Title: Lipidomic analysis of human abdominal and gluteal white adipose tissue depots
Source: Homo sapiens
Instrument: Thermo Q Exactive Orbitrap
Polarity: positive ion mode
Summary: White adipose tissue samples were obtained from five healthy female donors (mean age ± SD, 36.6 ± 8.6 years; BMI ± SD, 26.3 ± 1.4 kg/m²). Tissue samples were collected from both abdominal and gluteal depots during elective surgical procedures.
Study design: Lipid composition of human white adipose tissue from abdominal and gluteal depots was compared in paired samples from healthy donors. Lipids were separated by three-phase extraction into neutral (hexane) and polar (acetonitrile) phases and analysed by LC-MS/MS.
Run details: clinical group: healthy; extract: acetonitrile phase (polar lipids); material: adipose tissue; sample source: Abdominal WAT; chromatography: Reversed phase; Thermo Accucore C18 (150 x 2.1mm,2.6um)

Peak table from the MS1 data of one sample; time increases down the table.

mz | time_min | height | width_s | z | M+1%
284.1696 | 0.23 | 2.1e4 | 24 | - | -
556.8013 | 0.27 | 2.0e4 | 24 | - | -
703.5412 | 0.36 | 2.2e4 | 32 | - | -
513.0954 | 0.36 | 2.1e4 | 24 | - | -
425.8417 | 0.41 | 1.6e4 | 27 | - | -
663.4550 | 0.45 | 2.0e4 | 24 | - | -
342.2279 | 0.45 | 1.9e4 | 27 | - | -
536.8932 | 0.50 | 3.2e4 | 27 | - | -
442.1258 | 0.50 | 1.8e4 | 19 | - | -
424.2032 | 0.50 | 1.8e4 | 32 | - | -
362.2539 | 0.54 | 1.9e4 | 21 | - | -
340.9321 | 0.58 | 1.8e4 | 21 | - | -
518.4335 | 0.58 | 1.8e4 | 19 | - | -
372.1669 | 0.63 | 2.2e4 | 16 | - | -
269.1383 | 0.63 | 1.8e4 | 35 | - | -
515.8933 | 0.67 | 2.2e4 | 21 | - | -
475.3114 | 0.67 | 2.0e4 | 11 | - | -
432.2811 | 0.76 | 5.8e5 | 11 | - | -
476.3072 | 0.76 | 4.3e5 | 13 | - | -
258.2065 | 0.76 | 3.2e5 | 13 | - | -
286.2016 | 0.76 | 2.7e5 | 21 | - | -
327.2019 | 0.80 | 4.3e5 | 10 | - | -
272.2223 | 0.80 | 4.2e5 | 10 | - | -
362.9267 | 0.80 | 3.6e5 | 13 | - | -
430.9147 | 0.80 | 3.4e5 | 13 | - | -
352.8977 | 0.80 | 3.3e5 | 10 | - | -
420.8857 | 0.80 | 2.7e5 | 10 | - | -
469.3150 | 0.80 | 2.2e5 | 16 | - | -
260.1858 | 0.85 | 5.5e5 | 13 | - | -
282.1683 | 0.85 | 3.6e5 | 10 | - | -
296.1860 | 0.85 | 3.1e5 | 13 | - | -
314.2330 | 0.85 | 3.0e5 | 16 | - | -
257.1368 | 0.85 | 2.7e5 | 13 | - | -
270.9779 | 0.85 | 2.0e5 | 16 | - | -
498.9020 | 0.85 | 1.9e5 | 13 | - | -
611.3913 | 0.85 | 1.6e5 | 21 | - | -
260.1563 | 0.85 | 1.1e5 | 16 | - | -
264.2326 | 0.89 | 5.9e5 | 8 | - | -
318.1529 | 0.89 | 4.7e5 | 11 | - | -
269.1426 | 0.89 | 3.3e5 | 8 | - | -
271.1521 | 0.89 | 3.2e5 | 13 | - | -
315.1783 | 0.89 | 2.9e5 | 13 | - | -
310.2230 | 0.89 | 1.7e5 | 16 | - | -
306.2432 | 0.89 | 1.6e5 | 18 | - | -
328.2851 | 0.94 | 4.8e5 | 11 | - | -
327.1784 | 0.94 | 4.2e5 | 8 | - | -
293.1972 | 0.94 | 3.5e5 | 13 | - | -
838.5434 | 0.94 | 3.5e5 | 13 | - | -
267.1572 | 0.94 | 2.8e5 | 16 | - | -
344.2214 | 0.94 | 2.5e5 | 13 | - | -
724.5121 | 0.94 | 2.2e5 | 13 | - | -
251.1650 | 0.94 | 1.3e5 | 54 | - | -
268.2122 | 0.94 | 1.2e5 | 27 | - | -
338.2695 | 0.98 | 3.9e5 | 8 | - | -
996.6014 | 0.98 | 3.4e5 | 24 | 1 | 65
478.3535 | 0.98 | 2.8e5 | 11 | - | -
491.7971 | 0.98 | 2.8e5 | 27 | - | -
513.8099 | 0.98 | 2.5e5 | 19 | - | -
283.1908 | 0.98 | 2.1e5 | 43 | - | -
281.1744 | 0.98 | 1.8e5 | 24 | - | -
332.8719 | 0.98 | 1.7e5 | 30 | - | -
293.1736 | 0.98 | 1.5e5 | 27 | - | -
868.5541 | 0.98 | 1.5e5 | 24 | - | -
329.2308 | 0.98 | 1.4e5 | 19 | - | -
463.8021 | 1.02 | 4.5e5 | 27 | 2 | 57
253.1803 | 1.02 | 4.5e5 | 11 | - | -
260.2225 | 1.02 | 4.2e5 | 22 | - | -
387.1806 | 1.02 | 3.7e5 | 8 | - | -
294.8614 | 1.02 | 3.7e5 | 30 | 3 | 66
768.5384 | 1.02 | 3.4e5 | 27 | 1 | 46
273.1848 | 1.02 | 2.7e5 | 16 | - | -
298.2382 | 1.02 | 2.6e5 | 8 | - | -
299.2208 | 1.02 | 2.5e5 | 16 | - | -
316.2487 | 1.02 | 2.3e5 | 13 | - | -
265.1799 | 1.02 | 1.7e5 | 19 | - | -
299.1845 | 1.02 | 1.5e5 | 19 | - | -
280.1858 | 1.02 | 1.4e5 | 27 | - | -
297.2063 | 1.02 | 1.3e5 | 19 | - | -
412.7678 | 1.02 | 1.3e5 | 27 | - | -
344.2435 | 1.02 | 1.1e5 | 22 | - | -
321.2049 | 1.02 | 1.0e5 | 24 | - | -
307.1893 | 1.02 | 9.5e4 | 30 | - | -
360.2749 | 1.02 | 8.5e4 | 27 | - | -
337.2004 | 1.02 | 8.3e4 | 40 | - | -
492.8850 | 1.02 | 7.8e4 | 11 | - | -
340.2123 | 1.07 | 5.9e5 | 8 | - | -
277.1779 | 1.07 | 5.9e5 | 11 | - | -
277.1437 | 1.07 | 5.2e5 | 11 | - | -
300.2538 | 1.07 | 4.2e5 | 16 | - | -
483.3411 | 1.07 | 3.9e5 | 11 | - | -
505.3538 | 1.07 | 3.2e5 | 11 | - | -
301.1648 | 1.07 | 3.0e5 | 11 | - | -
311.2220 | 1.07 | 2.4e5 | 32 | - | -
456.7940 | 1.07 | 2.4e5 | 27 | 2 | 66
342.2642 | 1.07 | 2.0e5 | 19 | - | -
362.8663 | 1.07 | 2.0e5 | 246 | - | -
453.3456 | 1.07 | 1.9e5 | 19 | - | -
294.8790 | 1.07 | 1.9e5 | 148 | - | -
328.2485 | 1.07 | 1.9e5 | 40 | - | -
333.2057 | 1.07 | 1.8e5 | 19 | - | -
